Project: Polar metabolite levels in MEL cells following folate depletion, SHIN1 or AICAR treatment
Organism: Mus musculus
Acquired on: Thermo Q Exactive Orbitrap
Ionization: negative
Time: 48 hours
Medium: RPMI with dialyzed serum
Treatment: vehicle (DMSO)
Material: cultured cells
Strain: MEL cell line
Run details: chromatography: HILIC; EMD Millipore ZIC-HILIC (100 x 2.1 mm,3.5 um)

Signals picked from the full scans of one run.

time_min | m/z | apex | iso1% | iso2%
3.78 | 105.046 | 2.9e5 | - | -
3.78 | 175.062 | 2.8e5 | - | -
3.78 | 82.041 | 2.7e5 | - | -
3.78 | 110.036 | 2.6e5 | - | -
3.78 | 162.067 | 2.5e5 | - | -
3.78 | 186.078 | 2.5e5 | - | -
3.78 | 108.020 | 2.4e5 | - | -
3.78 | 107.025 | 2.1e5 | - | -
3.78 | 177.078 | 2.1e5 | - | -
3.78 | 300.072 | 1.8e5 | - | -
3.78 | 173.083 | 1.7e5 | - | -
3.78 | 144.057 | 1.6e5 | - | -
3.78 | 138.067 | 1.4e5 | - | -
3.78 | 116.025 | 1.3e5 | - | -
3.78 | 119.025 | 1.3e5 | - | -
3.78 | 271.046 | 1.2e5 | - | -
3.78 | 201.078 | 1.2e5 | - | -
3.78 | 108.056 | 1.1e5 | - | -
3.78 | 90.010 | 1.1e5 | - | -
3.78 | 205.073 | 8.5e4 | - | -
3.80 | 151.999 | 1.6e5 | - | -
3.80 | 122.967 | 9.7e4 | - | -
3.82 | 101.024 | 7.7e5 | - | -
3.82 | 459.062 | 1.8e5 | - | -
3.82 | 73.029 | 1.8e5 | - | -
3.82 | 166.051 | 1.6e5 | - | -
3.82 | 320.062 | 1.4e5 | - | -
3.82 | 300.020 | 1.3e5 | - | -
3.82 | 365.053 | 1.2e5 | - | -
3.82 | 127.040 | 1.0e5 | - | -
3.82 | 182.009 | 9.6e4 | - | -
3.82 | 126.039 | 8.8e4 | - | -
3.82 | 158.028 | 8.7e4 | - | -
3.82 | 87.020 | 8.6e4 | - | -
3.82 | 196.025 | 8.3e4 | - | -
3.85 | 313.067 | 4.9e5 | 14 | -
3.85 | 289.020 | 4.5e5 | 15 | -
3.85 | 392.083 | 3.6e5 | - | -
3.85 | 211.036 | 2.6e5 | - | -
3.85 | 389.036 | 2.2e5 | - | -
3.85 | 457.062 | 1.7e5 | - | -
3.85 | 349.041 | 1.4e5 | - | -
3.85 | 359.042 | 1.1e5 | - | -
3.85 | 133.991 | 9.5e4 | - | -
3.85 | 249.025 | 9.5e4 | - | -
3.85 | 372.057 | 9.5e4 | - | -
3.85 | 198.954 | 8.9e4 | - | -
3.90 | 305.051 | 6.4e5 | - | -
3.90 | 237.049 | 3.8e5 | - | -
3.90 | 284.041 | 2.5e5 | - | -
3.90 | 209.057 | 2.1e5 | - | -
3.90 | 284.077 | 2.0e5 | - | -
3.90 | 189.040 | 1.9e5 | - | -
3.90 | 444.094 | 1.5e5 | - | -
3.90 | 240.051 | 1.4e5 | - | -
3.90 | 437.105 | 1.4e5 | - | -
3.90 | 319.041 | 1.4e5 | - | -
3.90 | 128.017 | 1.3e5 | - | -
3.90 | 211.072 | 9.0e4 | - | -
3.90 | 331.078 | 8.8e4 | - | -
3.92 | 193.062 | 4.8e5 | 12 | -
3.92 | 226.047 | 4.6e5 | - | -
3.92 | 445.090 | 4.6e5 | 20 | -
3.92 | 228.051 | 4.4e5 | 10 | -
3.92 | 199.036 | 2.2e5 | - | -
3.92 | 474.117 | 1.3e5 | - | -
3.92 | 436.121 | 1.2e5 | - | -
3.92 | 269.077 | 1.1e5 | - | -
3.92 | 387.085 | 8.8e4 | - | -
3.94 | 83.025 | 8.4e5 | - | -
3.94 | 91.030 | 5.1e5 | - | -
3.94 | 92.025 | 3.9e5 | - | -
3.94 | 99.020 | 2.3e5 | - | -
3.94 | 124.988 | 1.4e5 | - | -
3.94 | 152.983 | 1.1e5 | - | -
3.94 | 240.012 | 1.0e5 | - | -
3.97 | 137.035 | 4.2e5 | - | -
3.97 | 199.025 | 4.1e5 | - | -
3.97 | 186.040 | 4.0e5 | - | -
3.97 | 136.051 | 3.7e5 | - | -
3.97 | 122.036 | 3.6e5 | - | -
3.97 | 150.067 | 1.9e5 | - | -
3.97 | 281.077 | 1.6e5 | - | -
3.97 | 213.088 | 1.1e5 | - | -
3.97 | 216.064 | 8.1e4 | - | -
3.99 | 287.040 | 8.6e5 | - | -
3.99 | 112.004 | 6.8e5 | - | -
3.99 | 197.020 | 3.5e5 | - | -
3.99 | 204.051 | 3.4e5 | - | -
3.99 | 210.041 | 2.7e5 | - | -
3.99 | 245.077 | 1.9e5 | - | -
3.99 | 413.084 | 1.8e5 | - | -
3.99 | 85.004 | 1.7e5 | - | -
3.99 | 182.057 | 1.3e5 | - | -
3.99 | 124.004 | 1.1e5 | - | -
3.99 | 154.087 | 8.3e4 | - | -
4.02 | 319.067 | 2.8e5 | - | -
4.04 | 115.040 | 3.0e5 | - | -
4.04 | 129.030 | 1.9e5 | - | -
4.06 | 344.062 | 9.1e4 | - | -
